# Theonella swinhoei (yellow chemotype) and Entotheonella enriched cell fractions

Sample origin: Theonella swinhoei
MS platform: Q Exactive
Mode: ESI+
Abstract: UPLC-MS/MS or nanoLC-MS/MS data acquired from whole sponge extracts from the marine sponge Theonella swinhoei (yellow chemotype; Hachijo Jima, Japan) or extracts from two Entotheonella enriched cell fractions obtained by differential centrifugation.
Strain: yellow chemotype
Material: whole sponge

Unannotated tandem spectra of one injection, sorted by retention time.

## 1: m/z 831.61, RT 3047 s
  mz:175.1329 int:100
  mz:176.1363 int:12
  mz:184.0730 int:15
  mz:225.0437 int:15
  mz:227.2004 int:88
  mz:233.1744 int:56
  mz:278.2842 int:15
  mz:295.1732 int:13
  mz:299.0614 int:22
  mz:307.2627 int:56
  mz:355.0703 int:13
  mz:359.0269 int:13
  mz:413.2659 int:18
  mz:441.2978 int:15

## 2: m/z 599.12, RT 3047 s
  mz:133.0862 int:10
  mz:149.0233 int:35
  mz:157.1223 int:46
  mz:159.1380 int:8
  mz:175.1329 int:100
  mz:176.1363 int:10
  mz:227.2003 int:11
  mz:233.1743 int:38
  mz:255.2316 int:16
  mz:447.2902 int:9
  mz:471.3019 int:12
  mz:505.3324 int:8
  mz:527.3629 int:13
  mz:563.3768 int:10

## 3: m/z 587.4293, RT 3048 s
  mz:157.1224 int:9
  mz:175.1328 int:18
  mz:227.2005 int:7
  mz:228.2040 int:5
  mz:233.1745 int:6
  mz:362.1879 int:6
  mz:413.2641 int:6
  mz:418.2503 int:33
  mz:419.2545 int:8
  mz:474.3128 int:100
  mz:475.3163 int:37
  mz:476.3189 int:9
  mz:530.3760 int:11
  mz:531.3780 int:5

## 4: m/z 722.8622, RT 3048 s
  mz:157.1223 int:9
  mz:175.1329 int:23
  mz:184.0733 int:100
  mz:185.0768 int:11
  mz:199.1692 int:4
  mz:227.2004 int:7
  mz:233.1746 int:10
  mz:278.2840 int:4
  mz:313.2735 int:9
  mz:413.2659 int:5
  mz:549.4874 int:9
  mz:550.4929 int:4
  mz:551.5029 int:20
  mz:552.5068 int:8

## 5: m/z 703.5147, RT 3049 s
  mz:175.1329 int:16
  mz:184.0733 int:100
  mz:285.0091 int:29
  mz:286.0094 int:17
  mz:287.0070 int:16
  mz:299.0612 int:27
  mz:300.0620 int:16
  mz:301.0591 int:15
  mz:355.0696 int:24
  mz:356.0702 int:21
  mz:357.0675 int:23
  mz:359.0279 int:20
  mz:360.0284 int:15
  mz:361.0258 int:18

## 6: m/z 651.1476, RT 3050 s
  mz:149.0234 int:10
  mz:157.1224 int:24
  mz:175.1329 int:58
  mz:227.2004 int:100
  mz:228.2039 int:33
  mz:233.1746 int:25
  mz:255.2317 int:100
  mz:256.2349 int:38
  mz:264.2683 int:38
  mz:265.2713 int:9
  mz:278.2841 int:34
  mz:279.2875 int:16
  mz:291.2162 int:6
  mz:509.4576 int:7

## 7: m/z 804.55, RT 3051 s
  mz:171.0053 int:4
  mz:175.1330 int:9
  mz:184.0730 int:3
  mz:189.0160 int:5
  mz:227.1999 int:3
  mz:233.1743 int:4
  mz:283.0185 int:7
  mz:299.0618 int:2
  mz:301.1408 int:30
  mz:302.1436 int:6
  mz:413.2658 int:100
  mz:414.2689 int:32
  mz:415.2719 int:5

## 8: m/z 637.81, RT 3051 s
  mz:133.0862 int:7
  mz:149.0235 int:37
  mz:157.1223 int:40
  mz:159.1380 int:9
  mz:171.1018 int:9
  mz:173.1326 int:11
  mz:175.1329 int:100
  mz:176.1363 int:10
  mz:227.2007 int:10
  mz:233.1746 int:45
  mz:251.1850 int:6
  mz:291.2166 int:9
  mz:309.2275 int:6
  mz:367.2684 int:7

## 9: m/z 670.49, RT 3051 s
  mz:149.0233 int:63
  mz:157.1224 int:38
  mz:175.1329 int:100
  mz:227.2005 int:86
  mz:233.1747 int:39
  mz:239.2360 int:23
  mz:285.0102 int:12
  mz:290.2847 int:12
  mz:359.0294 int:22
  mz:385.2934 int:10
  mz:446.3457 int:11
  mz:532.3661 int:10
  mz:590.5109 int:28
  mz:591.5109 int:11

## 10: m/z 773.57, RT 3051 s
  mz:175.1328 int:100
  mz:176.1359 int:11
  mz:184.0734 int:33
  mz:227.2004 int:49
  mz:233.1745 int:46
  mz:291.2151 int:15
  mz:307.2622 int:26
  mz:342.3004 int:24
  mz:349.2146 int:13
  mz:354.3016 int:18
  mz:365.2110 int:16
  mz:383.2042 int:24
  mz:413.2665 int:44
  mz:414.2695 int:16

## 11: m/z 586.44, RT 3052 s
  mz:149.0233 int:5
  mz:157.1222 int:6
  mz:175.1329 int:12
  mz:227.2004 int:19
  mz:228.2038 int:4
  mz:233.1744 int:5
  mz:362.1874 int:7
  mz:418.2502 int:31
  mz:419.2535 int:9
  mz:474.3128 int:100
  mz:475.3161 int:33
  mz:476.3186 int:6
  mz:530.3752 int:12
  mz:531.3779 int:6

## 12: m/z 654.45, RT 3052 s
  mz:149.0234 int:34
  mz:157.1224 int:35
  mz:159.1381 int:12
  mz:175.1329 int:100
  mz:223.0635 int:12
  mz:225.0421 int:5
  mz:227.2005 int:54
  mz:233.1742 int:51
  mz:278.2841 int:10
  mz:290.2839 int:5
  mz:291.2154 int:10
  mz:307.2635 int:5
  mz:355.0698 int:13
  mz:367.2682 int:6

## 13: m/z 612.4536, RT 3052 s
  mz:149.0234 int:22
  mz:157.1222 int:25
  mz:175.1329 int:64
  mz:227.2005 int:41
  mz:233.1747 int:26
  mz:239.0949 int:11
  mz:264.2687 int:11
  mz:285.0094 int:20
  mz:299.0616 int:17
  mz:355.0695 int:17
  mz:443.1769 int:33
  mz:444.1812 int:12
  mz:499.2393 int:100
  mz:500.2435 int:44

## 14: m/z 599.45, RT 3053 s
  mz:133.0860 int:8
  mz:149.0233 int:38
  mz:157.1223 int:50
  mz:159.1378 int:8
  mz:175.1329 int:100
  mz:176.1364 int:12
  mz:233.1746 int:42
  mz:255.2320 int:14
  mz:291.2166 int:8
  mz:447.2910 int:8
  mz:471.3022 int:7
  mz:505.3344 int:8
  mz:527.3633 int:13
  mz:563.3747 int:7

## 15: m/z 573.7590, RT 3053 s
  mz:133.0860 int:13
  mz:149.0233 int:35
  mz:157.1223 int:46
  mz:159.1380 int:9
  mz:175.1329 int:100
  mz:176.1361 int:13
  mz:182.1904 int:25
  mz:185.0791 int:7
  mz:227.2002 int:18
  mz:233.1742 int:42
  mz:265.1801 int:10
  mz:291.2155 int:7
  mz:413.2670 int:15
  mz:464.3111 int:10

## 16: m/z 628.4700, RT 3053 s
  mz:175.1328 int:63
  mz:227.2003 int:100
  mz:228.2041 int:17
  mz:233.1743 int:32
  mz:264.2681 int:20
  mz:278.2839 int:54
  mz:279.2870 int:8
  mz:285.0091 int:10
  mz:299.0619 int:10
  mz:355.0693 int:17
  mz:443.1759 int:10
  mz:499.2393 int:87
  mz:500.2422 int:30
  mz:555.3024 int:21

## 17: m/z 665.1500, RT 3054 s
  mz:149.0233 int:5
  mz:157.1223 int:8
  mz:175.1329 int:21
  mz:227.2004 int:6
  mz:233.1743 int:8
  mz:264.2683 int:25
  mz:265.2715 int:6
  mz:266.2841 int:5
  mz:278.2839 int:100
  mz:279.2874 int:33
  mz:292.2994 int:5
  mz:359.0274 int:5
  mz:416.1465 int:6
  mz:495.2665 int:5

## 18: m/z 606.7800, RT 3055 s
  mz:133.0861 int:17
  mz:149.0230 int:19
  mz:157.1222 int:47
  mz:175.1328 int:100
  mz:195.0839 int:31
  mz:227.1996 int:14
  mz:233.1744 int:40
  mz:358.1956 int:41
  mz:430.2172 int:31
  mz:439.2028 int:36
  mz:475.3161 int:45
  mz:476.3188 int:13
  mz:495.2644 int:17
  mz:531.3779 int:16

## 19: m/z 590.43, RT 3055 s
  mz:133.0859 int:23
  mz:149.0231 int:38
  mz:157.1223 int:44
  mz:175.1328 int:85
  mz:233.1745 int:30
  mz:238.2526 int:100
  mz:250.2524 int:95
  mz:265.1787 int:19
  mz:413.2674 int:16
  mz:475.3156 int:23
  mz:476.3184 int:46
  mz:516.5135 int:41
  mz:544.5074 int:39
  mz:573.5356 int:41

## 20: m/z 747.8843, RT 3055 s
  mz:157.1223 int:34
  mz:175.1329 int:94
  mz:176.1363 int:11
  mz:184.0733 int:100
  mz:185.0771 int:11
  mz:195.0027 int:11
  mz:195.0838 int:13
  mz:227.2003 int:29
  mz:233.1745 int:42
  mz:269.2472 int:18
  mz:283.2630 int:18
  mz:285.0092 int:11
  mz:307.2626 int:15
  mz:413.2655 int:14

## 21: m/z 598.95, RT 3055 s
  mz:133.0861 int:9
  mz:149.0233 int:41
  mz:157.1223 int:46
  mz:159.1377 int:8
  mz:167.0336 int:7
  mz:175.1329 int:100
  mz:176.1366 int:11
  mz:227.1998 int:12
  mz:233.1743 int:41
  mz:255.2315 int:14
  mz:291.2151 int:8
  mz:447.2896 int:8
  mz:505.3348 int:7
  mz:527.3663 int:10

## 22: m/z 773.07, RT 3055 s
  mz:175.1329 int:100
  mz:184.0732 int:28
  mz:227.2004 int:57
  mz:228.2036 int:11
  mz:233.1746 int:44
  mz:291.2162 int:10
  mz:301.1407 int:11
  mz:307.2626 int:30
  mz:342.2999 int:13
  mz:354.2998 int:12
  mz:365.2112 int:12
  mz:383.2026 int:16
  mz:413.2661 int:46
  mz:414.2689 int:15

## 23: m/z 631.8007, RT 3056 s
  mz:149.0233 int:16
  mz:157.1223 int:16
  mz:175.1329 int:38
  mz:176.1361 int:4
  mz:199.1692 int:9
  mz:227.2004 int:95
  mz:228.2038 int:18
  mz:233.1745 int:14
  mz:255.2316 int:100
  mz:256.2349 int:20
  mz:264.2683 int:12
  mz:278.2838 int:10
  mz:279.2867 int:4
  mz:283.2628 int:11

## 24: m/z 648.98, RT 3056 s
  mz:149.0234 int:3
  mz:157.1223 int:6
  mz:175.1328 int:13
  mz:199.1692 int:9
  mz:227.2003 int:88
  mz:228.2037 int:15
  mz:233.1743 int:5
  mz:255.2315 int:100
  mz:256.2349 int:19
  mz:264.2682 int:14
  mz:265.2719 int:3
  mz:278.2838 int:18
  mz:279.2877 int:5
  mz:283.2625 int:10

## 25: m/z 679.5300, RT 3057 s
  mz:162.1124 int:17
  mz:264.2681 int:4
  mz:266.2836 int:5
  mz:278.2838 int:100
  mz:279.2873 int:13
  mz:290.2837 int:7
  mz:292.2993 int:6
  mz:336.3258 int:9
  mz:352.3208 int:7
  mz:380.3154 int:6
  mz:502.4979 int:5
  mz:576.5347 int:13
  mz:619.6132 int:7
  mz:663.6030 int:21

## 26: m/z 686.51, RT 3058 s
  mz:149.0234 int:100
  mz:157.1222 int:32
  mz:175.1329 int:68
  mz:233.1746 int:26
  mz:278.2841 int:11
  mz:279.2860 int:10
  mz:285.0099 int:15
  mz:299.0617 int:17
  mz:355.0695 int:13
  mz:359.0279 int:19
  mz:360.0293 int:10
  mz:547.4714 int:35
  mz:604.5265 int:46
  mz:605.5301 int:28

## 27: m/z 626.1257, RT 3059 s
  mz:149.0233 int:76
  mz:157.1222 int:42
  mz:175.1328 int:93
  mz:195.0843 int:22
  mz:227.2003 int:100
  mz:233.1745 int:35
  mz:264.2683 int:28
  mz:278.2839 int:76
  mz:355.0700 int:20
  mz:358.1947 int:32
  mz:430.2177 int:44
  mz:499.2388 int:56
  mz:532.3680 int:25
  mz:533.3660 int:32

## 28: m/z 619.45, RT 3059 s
  mz:133.0862 int:8
  mz:149.0234 int:18
  mz:157.1222 int:40
  mz:159.1379 int:9
  mz:175.1328 int:100
  mz:176.1362 int:11
  mz:184.0732 int:5
  mz:227.2009 int:16
  mz:233.1740 int:36
  mz:291.2164 int:9
  mz:309.2276 int:4
  mz:447.2918 int:7
  mz:505.3322 int:4
  mz:572.5391 int:4

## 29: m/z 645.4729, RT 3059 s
  mz:149.0234 int:9
  mz:157.1223 int:15
  mz:175.1328 int:33
  mz:227.2005 int:20
  mz:233.1744 int:11
  mz:255.2315 int:18
  mz:264.2683 int:17
  mz:278.2839 int:100
  mz:279.2874 int:22
  mz:290.2837 int:4
  mz:292.2997 int:6
  mz:376.2507 int:6
  mz:474.3130 int:4
  mz:563.3756 int:3

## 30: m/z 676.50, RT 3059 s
  mz:149.0233 int:11
  mz:157.1223 int:19
  mz:173.1324 int:30
  mz:175.1329 int:41
  mz:199.1692 int:25
  mz:227.2003 int:11
  mz:233.1746 int:17
  mz:264.2684 int:20
  mz:278.2839 int:100
  mz:279.2876 int:21
  mz:290.2838 int:100
  mz:291.2872 int:20
  mz:309.2782 int:23
  mz:546.5264 int:13
